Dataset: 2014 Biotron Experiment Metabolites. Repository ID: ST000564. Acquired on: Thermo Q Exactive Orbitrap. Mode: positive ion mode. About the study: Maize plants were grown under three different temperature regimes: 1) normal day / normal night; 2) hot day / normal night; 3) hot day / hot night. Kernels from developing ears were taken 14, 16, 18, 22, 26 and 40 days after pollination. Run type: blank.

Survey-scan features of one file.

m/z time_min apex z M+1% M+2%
152.0921 2.05 3.7e4 - - -
182.9314 2.05 3.6e4 - - -
114.0220 2.05 7.7e4 - - -
108.0563 2.05 4.2e4 - - -
286.8924 2.05 3.5e4 - - -
154.0867 2.05 3.3e4 - - -
240.9389 2.06 4.4e4 - - -
139.0505 2.06 3.8e4 - - -
140.0822 2.06 4.0e4 - - -
140.9669 2.06 3.3e4 - - -
141.9402 2.07 5.6e4 - - -
226.0687 2.07 3.9e4 - - -
355.8759 2.08 3.4e4 - - -
168.0250 2.08 3.3e4 - - -
115.9798 2.08 3.7e4 - - -
167.1069 2.09 4.3e4 - - -
131.9301 2.09 4.1e4 - - -
132.0660 2.09 3.5e4 - - -
187.9847 2.10 4.2e4 - - -
152.9978 2.10 1.2e5 - - -
142.0035 2.10 7.1e4 - - -
160.9662 2.10 6.5e4 - - -
167.9443 2.10 5.2e4 - - -
288.8912 2.10 4.8e4 - - -
108.5713 2.10 4.5e4 - - -
202.9354 2.10 4.4e4 - - -
144.1022 2.11 3.7e4 - - -
171.1023 2.12 6.4e4 - - -
100.0763 2.12 4.3e4 - - -
179.4934 2.12 3.3e4 - - -
228.9909 2.12 2.0e5 - - -
182.9197 2.12 1.2e5 - - -
128.0459 2.12 4.1e4 - - -
141.9139 2.13 6.6e4 - - -
89.0604 2.13 4.5e4 - - -
220.9349 2.13 4.2e4 - - -
203.9590 2.13 3.5e4 - - -
111.0810 2.13 3.4e4 - - -
182.9365 2.14 3.7e4 - - -
151.9500 2.14 2.8e4 - - -
161.0442 2.15 4.7e4 - - -
88.5256 2.15 4.5e4 - - -
117.0663 2.15 4.3e4 - - -
163.1328 2.15 3.6e4 - - -
184.9695 2.15 3.4e4 - - -
141.9542 2.16 1.2e5 - - -
183.0516 2.16 1.1e5 - - -
276.8969 2.16 4.2e4 - - -
185.1537 2.16 4.2e4 - - -
179.0641 2.16 3.9e4 - - -
141.0662 2.16 3.7e4 - - -
140.0709 2.17 5.1e4 - - -
169.1228 2.17 4.7e4 - - -
160.0127 2.18 4.0e4 - - -
173.0811 2.18 4.3e4 - - -
136.9960 2.18 4.2e4 - - -
288.8910 2.18 3.9e4 - - -
220.9348 2.18 3.6e4 - - -
202.1438 2.18 3.1e4 - - -
108.5370 2.19 5.5e4 - - -
70.0133 2.19 2.1e5 - - -
93.0160 2.19 1.5e5 - - -
79.5203 2.19 4.3e4 - - -
162.9677 2.19 4.2e4 - - -
114.0220 2.19 3.9e4 - - -
159.9914 2.21 1.3e5 - - -
100.0511 2.21 4.0e4 - - -
160.0969 2.21 3.4e4 - - -
118.9775 2.21 3.4e4 - - -
129.0663 2.21 4.5e4 - - -
98.0608 2.21 3.9e4 - - -
191.9349 2.21 3.0e4 - - -
186.9676 2.22 5.7e4 - - -
255.2317 2.22 3.5e4 - - -
159.9471 2.22 9.7e4 - - -
136.9359 2.22 3.7e4 - - -
182.9206 2.23 7.9e4 - - -
169.1228 2.23 3.8e4 - - -
124.0509 2.23 3.8e4 - - -
166.6184 2.23 4.3e4 - - -
189.9691 2.23 4.2e4 - - -
135.0670 2.23 4.1e4 - - -
132.0659 2.23 4.1e4 - - -
146.9444 2.23 3.4e4 - - -
158.0449 2.23 3.3e4 - - -
114.0304 2.23 3.0e4 - - -
159.9639 2.24 1.7e5 - - -
159.9159 2.24 1.1e5 - - -
141.9145 2.24 6.2e4 - - -
183.0486 2.24 4.1e4 - - -
163.1329 2.25 3.6e4 - - -
187.0167 2.25 3.2e4 - - -
183.9853 2.25 1.8e5 - - -
140.9667 2.25 3.6e4 - - -
154.9670 2.26 3.9e4 - - -
159.9470 2.26 1.1e5 - - -
220.9349 2.26 4.1e4 - - -
301.9039 2.26 4.0e4 - - -
95.0611 2.26 3.4e4 - - -
159.9913 2.27 1.2e5 - - -
